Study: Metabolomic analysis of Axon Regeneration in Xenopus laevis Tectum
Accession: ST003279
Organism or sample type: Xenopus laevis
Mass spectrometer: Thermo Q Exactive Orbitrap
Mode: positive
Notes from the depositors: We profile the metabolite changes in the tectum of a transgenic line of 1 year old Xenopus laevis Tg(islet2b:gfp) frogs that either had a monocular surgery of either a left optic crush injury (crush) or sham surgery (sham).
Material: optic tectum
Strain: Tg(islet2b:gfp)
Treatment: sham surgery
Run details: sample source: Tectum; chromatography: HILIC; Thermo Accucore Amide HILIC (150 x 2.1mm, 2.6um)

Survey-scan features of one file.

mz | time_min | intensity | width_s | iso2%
104.107 | 0.13 | 4.1e6 | 5 | -
104.107 | 0.19 | 2.4e7 | 4 | -
74.097 | 0.19 | 1.6e6 | 4 | -
284.330 | 0.22 | 1.5e7 | 5 | 2
104.107 | 0.22 | 8.1e6 | 4 | -
332.330 | 0.22 | 1.9e6 | 5 | 3
304.299 | 0.22 | 1.8e6 | 5 | 2
74.097 | 0.22 | 1.8e6 | 12 | -
167.154 | 0.22 | 1.5e6 | 6 | -
104.107 | 0.31 | 4.5e6 | 5 | -
104.107 | 0.33 | 3.9e6 | 6 | -
167.154 | 0.33 | 1.5e6 | 5 | -
104.107 | 0.38 | 2.4e6 | 5 | -
104.107 | 0.45 | 1.7e7 | 4 | -
74.097 | 0.45 | 4.2e6 | 3 | -
284.330 | 0.48 | 4.8e7 | 4 | 2
104.107 | 0.48 | 1.5e7 | 6 | -
304.299 | 0.48 | 5.8e6 | 4 | 2
332.330 | 0.48 | 5.6e6 | 4 | 3
256.299 | 0.48 | 4.4e6 | 4 | 1
298.310 | 0.48 | 3.5e6 | 4 | 2
113.107 | 0.48 | 2.4e6 | 4 | -
279.093 | 0.48 | 1.9e6 | 4 | -
118.123 | 0.48 | 1.7e6 | 4 | -
139.123 | 0.48 | 1.3e6 | 4 | -
74.097 | 0.50 | 8.4e6 | 4 | -
102.092 | 0.50 | 6.4e6 | 12 | -
105.042 | 0.50 | 2.8e6 | 6 | -
88.112 | 0.50 | 2.3e6 | 5 | -
105.111 | 0.50 | 1.9e6 | 5 | -
83.061 | 0.50 | 1.8e6 | 6 | -
284.331 | 0.57 | 1.2e8 | 4 | 2
332.330 | 0.57 | 1.3e7 | 4 | 3
304.299 | 0.57 | 1.3e7 | 4 | 3
167.154 | 0.57 | 1.1e7 | 4 | 2
105.111 | 0.57 | 1.1e7 | 4 | -
256.299 | 0.57 | 1.0e7 | 4 | 1
146.117 | 0.57 | 9.1e6 | 4 | -
83.061 | 0.57 | 8.4e6 | 4 | -
298.310 | 0.57 | 7.7e6 | 4 | 2
113.107 | 0.57 | 5.4e6 | 4 | -
87.100 | 0.57 | 4.2e6 | 4 | -
79.990 | 0.57 | 3.8e6 | 4 | -
282.315 | 0.57 | 3.4e6 | 4 | 20
279.093 | 0.57 | 3.1e6 | 3 | -
360.362 | 0.57 | 2.8e6 | 4 | 3
342.336 | 0.57 | 2.8e6 | 4 | -
300.325 | 0.57 | 2.8e6 | 4 | -
203.175 | 0.57 | 2.5e6 | 4 | -
95.061 | 0.57 | 2.3e6 | 4 | -
139.123 | 0.57 | 2.1e6 | 4 | -
352.182 | 0.57 | 2.0e6 | 3 | -
103.095 | 0.57 | 2.0e6 | 4 | -
318.292 | 0.57 | 1.9e6 | 4 | 30
233.201 | 0.57 | 1.8e6 | 4 | -
273.167 | 0.57 | 1.7e6 | 4 | -
69.045 | 0.57 | 1.7e6 | 4 | -
344.227 | 0.57 | 1.6e6 | 4 | -
75.100 | 0.57 | 1.6e6 | 4 | -
305.156 | 0.57 | 1.5e6 | 4 | -
263.088 | 0.57 | 1.5e6 | 4 | -
532.383 | 0.57 | 1.5e6 | 4 | -
576.409 | 0.57 | 1.5e6 | 4 | 9
388.253 | 0.57 | 1.5e6 | 4 | -
104.109 | 0.57 | 1.4e6 | 7 | -
116.107 | 0.57 | 1.4e6 | 4 | -
111.092 | 0.57 | 1.4e6 | 4 | -
217.104 | 0.57 | 1.4e6 | 4 | -
102.128 | 0.57 | 1.4e6 | 4 | -
104.107 | 0.62 | 3.3e7 | 5 | -
74.097 | 0.62 | 7.6e6 | 8 | -
74.097 | 0.66 | 5.8e6 | 6 | -
86.097 | 0.71 | 8.0e6 | 4 | -
102.091 | 0.71 | 4.0e6 | 4 | -
88.112 | 0.71 | 1.5e6 | 4 | -
79.990 | 0.71 | 1.4e6 | 6 | -
74.097 | 0.74 | 9.8e6 | 4 | -
104.107 | 0.81 | 3.0e7 | 4 | -
105.042 | 0.81 | 5.0e6 | 4 | -
104.107 | 0.85 | 1.2e7 | 7 | -
104.107 | 0.88 | 8.2e7 | 4 | -
284.331 | 0.88 | 6.6e7 | 4 | 2
105.043 | 0.88 | 1.6e7 | 4 | -
102.092 | 0.88 | 1.6e7 | 4 | -
205.079 | 0.88 | 1.1e7 | 4 | 4
332.330 | 0.88 | 8.6e6 | 4 | 2
304.299 | 0.88 | 8.4e6 | 4 | 3
74.097 | 0.88 | 7.3e6 | 4 | -
167.154 | 0.88 | 7.2e6 | 4 | 3
83.061 | 0.88 | 6.7e6 | 4 | -
146.117 | 0.88 | 6.4e6 | 4 | -
256.299 | 0.88 | 6.1e6 | 4 | -
298.310 | 0.88 | 6.0e6 | 4 | 2
88.113 | 0.88 | 5.5e6 | 4 | -
113.107 | 0.88 | 4.3e6 | 4 | -
180.059 | 0.88 | 4.2e6 | 3 | 4
300.325 | 0.88 | 2.5e6 | 4 | -
393.285 | 0.88 | 2.2e6 | 4 | -
118.123 | 0.88 | 2.2e6 | 4 | -
342.336 | 0.88 | 2.1e6 | 4 | -
282.315 | 0.88 | 2.0e6 | 4 | -
203.175 | 0.88 | 2.0e6 | 4 | -
432.237 | 0.88 | 1.8e6 | 4 | 5
279.093 | 0.88 | 1.7e6 | 4 | -
87.100 | 0.88 | 1.6e6 | 4 | -
360.362 | 0.88 | 1.5e6 | 4 | -
144.982 | 0.88 | 1.5e6 | 4 | -
95.061 | 0.88 | 1.5e6 | 4 | -
421.316 | 0.88 | 1.4e6 | 4 | -
284.331 | 1.08 | 8.5e7 | 4 | 2
104.107 | 1.08 | 3.8e7 | 4 | -
180.059 | 1.08 | 2.6e7 | 4 | 4
205.079 | 1.08 | 2.4e7 | 4 | 4
133.076 | 1.08 | 1.3e7 | 4 | -
86.097 | 1.08 | 1.1e7 | 4 | -
304.299 | 1.08 | 1.1e7 | 4 | 2
167.154 | 1.08 | 1.0e7 | 4 | -
332.331 | 1.08 | 1.0e7 | 4 | 3
146.117 | 1.08 | 9.3e6 | 4 | -
256.300 | 1.08 | 8.3e6 | 4 | -
298.310 | 1.08 | 7.3e6 | 4 | -
102.092 | 1.08 | 6.2e6 | 4 | -
113.108 | 1.08 | 6.0e6 | 4 | -
198.098 | 1.08 | 5.9e6 | 4 | -
300.326 | 1.08 | 3.0e6 | 4 | -
118.123 | 1.08 | 2.8e6 | 4 | -
144.982 | 1.08 | 2.4e6 | 4 | -
282.315 | 1.08 | 2.3e6 | 4 | 23
342.336 | 1.08 | 2.3e6 | 4 | -
279.093 | 1.08 | 2.2e6 | 4 | -
88.113 | 1.08 | 1.9e6 | 4 | -
393.285 | 1.08 | 1.8e6 | 4 | -
360.362 | 1.08 | 1.8e6 | 4 | -
203.175 | 1.08 | 1.8e6 | 4 | -
233.201 | 1.08 | 1.8e6 | 4 | -
430.243 | 1.08 | 1.5e6 | 4 | 100
220.090 | 1.08 | 1.5e6 | 4 | -
155.144 | 1.08 | 1.5e6 | 4 | -
318.292 | 1.08 | 1.4e6 | 4 | 26
453.167 | 1.08 | 1.4e6 | 4 | -
284.331 | 1.15 | 1.8e8 | 4 | 2
104.107 | 1.15 | 1.3e8 | 7 | -
180.059 | 1.15 | 6.1e7 | 4 | 4
205.079 | 1.15 | 4.6e7 | 4 | 4
133.076 | 1.15 | 2.7e7 | 4 | -
105.043 | 1.15 | 2.5e7 | 4 | -
304.299 | 1.15 | 2.4e7 | 4 | 2
332.330 | 1.15 | 2.3e7 | 4 | 2
102.092 | 1.15 | 2.3e7 | 4 | -
167.154 | 1.15 | 1.8e7 | 4 | 3
256.299 | 1.15 | 1.7e7 | 4 | -
298.310 | 1.15 | 1.5e7 | 4 | -
198.097 | 1.15 | 1.5e7 | 4 | -
146.117 | 1.15 | 1.4e7 | 4 | -
74.097 | 1.15 | 1.2e7 | 4 | -
113.107 | 1.15 | 1.1e7 | 4 | -
83.061 | 1.15 | 9.1e6 | 4 | -
88.113 | 1.15 | 8.3e6 | 4 | -
300.325 | 1.15 | 6.2e6 | 4 | -
79.990 | 1.15 | 5.4e6 | 4 | -
279.093 | 1.15 | 4.9e6 | 4 | -
430.243 | 1.15 | 4.6e6 | 4 | 92
118.123 | 1.15 | 4.6e6 | 4 | -
342.336 | 1.15 | 4.4e6 | 4 | -
282.315 | 1.15 | 4.3e6 | 4 | 26
393.285 | 1.15 | 4.2e6 | 4 | -
360.362 | 1.15 | 4.1e6 | 4 | -
233.201 | 1.15 | 3.7e6 | 4 | -
220.090 | 1.15 | 3.6e6 | 4 | -
460.268 | 1.15 | 3.3e6 | 4 | -
318.292 | 1.15 | 3.1e6 | 4 | 30
123.055 | 1.15 | 3.0e6 | 4 | -
203.175 | 1.15 | 2.9e6 | 4 | -
261.130 | 1.15 | 2.9e6 | 4 | -
144.982 | 1.15 | 2.7e6 | 4 | -
87.100 | 1.15 | 2.5e6 | 4 | -
305.156 | 1.15 | 2.4e6 | 4 | -
421.316 | 1.15 | 2.4e6 | 4 | -
263.088 | 1.15 | 2.4e6 | 4 | -
179.063 | 1.15 | 2.4e6 | 4 | -
217.104 | 1.15 | 2.3e6 | 4 | -
299.121 | 1.15 | 2.3e6 | 4 | 13
453.166 | 1.15 | 2.3e6 | 4 | -
327.073 | 1.15 | 2.3e6 | 4 | 2
155.144 | 1.15 | 2.2e6 | 4 | -
300.201 | 1.15 | 2.2e6 | 4 | -
353.145 | 1.15 | 2.1e6 | 4 | -
204.059 | 1.15 | 2.1e6 | 5 | -
346.310 | 1.15 | 2.1e6 | 4 | -
119.118 | 1.15 | 2.1e6 | 4 | -
132.003 | 1.15 | 2.0e6 | 4 | -
118.086 | 1.15 | 2.0e6 | 4 | -
388.253 | 1.15 | 1.9e6 | 4 | -
344.227 | 1.15 | 1.9e6 | 4 | -
482.404 | 1.15 | 1.8e6 | 4 | -
228.268 | 1.15 | 1.8e6 | 4 | -
398.241 | 1.15 | 1.7e6 | 4 | -
437.193 | 1.15 | 1.7e6 | 4 | -
526.430 | 1.15 | 1.6e6 | 4 | -
116.107 | 1.15 | 1.6e6 | 4 | -
